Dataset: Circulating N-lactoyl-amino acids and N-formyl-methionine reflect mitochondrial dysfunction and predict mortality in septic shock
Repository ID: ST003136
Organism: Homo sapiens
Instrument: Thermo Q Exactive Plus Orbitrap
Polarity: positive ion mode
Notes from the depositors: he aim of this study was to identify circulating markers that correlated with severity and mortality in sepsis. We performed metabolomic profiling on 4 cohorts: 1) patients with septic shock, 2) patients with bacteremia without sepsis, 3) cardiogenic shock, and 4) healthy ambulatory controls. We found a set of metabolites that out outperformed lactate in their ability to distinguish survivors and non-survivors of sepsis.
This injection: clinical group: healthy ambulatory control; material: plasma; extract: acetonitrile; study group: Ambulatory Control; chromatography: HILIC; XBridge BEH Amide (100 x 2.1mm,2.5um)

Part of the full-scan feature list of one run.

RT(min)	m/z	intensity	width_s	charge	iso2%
6.10	384.072	1.2e6	6	-	-
6.10	176.103	1.2e6	6	-	-
6.10	302.069	1.0e6	6	-	-
6.10	214.006	1.0e6	6	-	-
6.10	192.024	9.6e5	6	-	-
6.12	160.133	1.2e7	6	1	-
6.14	264.118	2.0e6	7	-	-
6.14	182.115	1.9e6	7	-	-
6.18	398.923	3.8e6	23	1	-
6.18	521.928	1.5e6	20	-	-
6.18	656.913	9.7e5	18	-	-
6.19	226.988	5.4e7	34	1	-
6.19	562.929	5.3e6	18	1	2
6.19	480.926	4.6e6	20	-	-
6.19	496.958	3.4e6	22	-	-
6.19	414.955	3.0e6	25	1	-
6.19	509.947	3.0e6	18	1	-
6.19	714.954	2.2e6	10	1	-
6.19	376.941	1.7e6	26	-	-
6.19	540.947	1.6e6	10	1	-
6.19	603.930	1.6e6	18	-	-
6.19	832.899	1.4e6	18	-	-
6.19	837.959	1.3e6	8	-	-
6.19	498.468	1.2e6	10	2	-
6.19	849.939	1.2e6	9	1	-
6.19	767.937	1.1e6	17	-	-
6.19	750.896	1.0e6	18	-	-
6.21	104.992	3.4e8	15	-	-
6.21	292.959	5.6e7	33	1	1
6.21	374.962	2.9e7	33	1	2
6.21	270.002	2.9e7	33	-	-
6.21	597.010	2.9e7	9	1	4
6.21	538.968	2.5e7	9	1	3
6.21	456.965	2.3e7	10	1	3
6.21	679.013	1.9e7	8	1	5
6.21	620.971	1.8e7	9	1	-
6.21	146.019	1.3e7	32	1	-
6.21	702.974	1.3e7	8	1	3
6.21	761.016	9.7e6	7	1	-
6.21	784.977	8.1e6	9	1	4
6.21	567.989	6.3e6	7	1	-
6.21	843.019	6.0e6	7	1	6
6.21	144.985	5.0e6	21	-	-
6.21	644.932	4.9e6	18	1	4
6.21	866.980	4.8e6	8	1	-
6.21	579.969	4.6e6	9	1	-
6.21	497.967	4.2e6	9	1	-
6.21	726.935	4.0e6	22	1	-
6.21	649.992	3.5e6	7	1	-
6.21	673.953	2.9e6	9	1	-
6.21	632.951	2.8e6	11	1	-
6.21	948.983	2.7e6	8	1	-
6.21	925.021	2.6e6	8	1	-
6.21	516.986	2.5e6	10	-	-
6.21	890.941	2.4e6	9	1	-
6.21	578.960	2.2e6	10	-	-
6.21	743.975	2.2e6	8	-	-
6.21	353.005	2.1e6	10	1	-
6.21	755.956	1.9e6	8	1	-
6.21	796.958	1.9e6	7	1	-
6.21	472.996	1.9e6	10	1	-
6.21	772.996	1.5e6	7	-	-
6.21	622.950	1.4e6	28	1	-
6.21	269.018	1.1e6	12	-	-
6.21	621.473	1.1e6	7	-	-
6.21	128.949	1.1e6	34	-	-
6.21	972.944	1.1e6	8	1	-
6.21	128.957	1.0e6	18	-	-
6.21	907.981	9.6e5	7	-	-
6.23	526.987	6.3e6	8	1	-
6.23	608.990	4.3e6	8	1	-
6.23	661.972	3.8e6	8	1	-
6.23	808.938	3.5e6	10	1	-
6.23	550.949	3.1e6	23	1	-
6.23	690.993	2.8e6	7	1	-
6.23	269.014	2.6e6	26	-	-
6.23	591.950	2.6e6	18	2	-
6.23	517.012	2.1e6	9	-	-
6.23	568.490	2.0e6	8	-	-
6.23	731.995	1.8e6	8	-	-
6.23	390.993	1.8e6	10	1	-
6.23	527.489	1.7e6	8	2	-
6.23	685.933	1.7e6	18	-	-
6.23	825.979	1.5e6	8	-	-
6.23	485.986	1.4e6	7	-	-
6.23	609.492	1.3e6	8	-	-
6.23	539.470	1.3e6	8	-	-
6.23	580.471	1.3e6	9	-	-
6.23	187.004	1.3e6	13	-	-
6.23	650.493	1.2e6	7	2	-
6.23	662.474	1.2e6	8	-	-
6.23	703.475	1.0e6	8	-	-
6.25	468.946	1.7e6	17	-	-
6.25	458.944	1.6e6	25	-	-
6.25	186.988	1.5e6	7	-	-
6.25	697.914	1.1e6	18	-	-
6.27	128.953	1.4e8	36	-	-
6.27	250.949	1.3e7	24	1	-
6.27	332.952	7.0e6	25	-	-
6.27	316.920	4.2e6	22	1	-
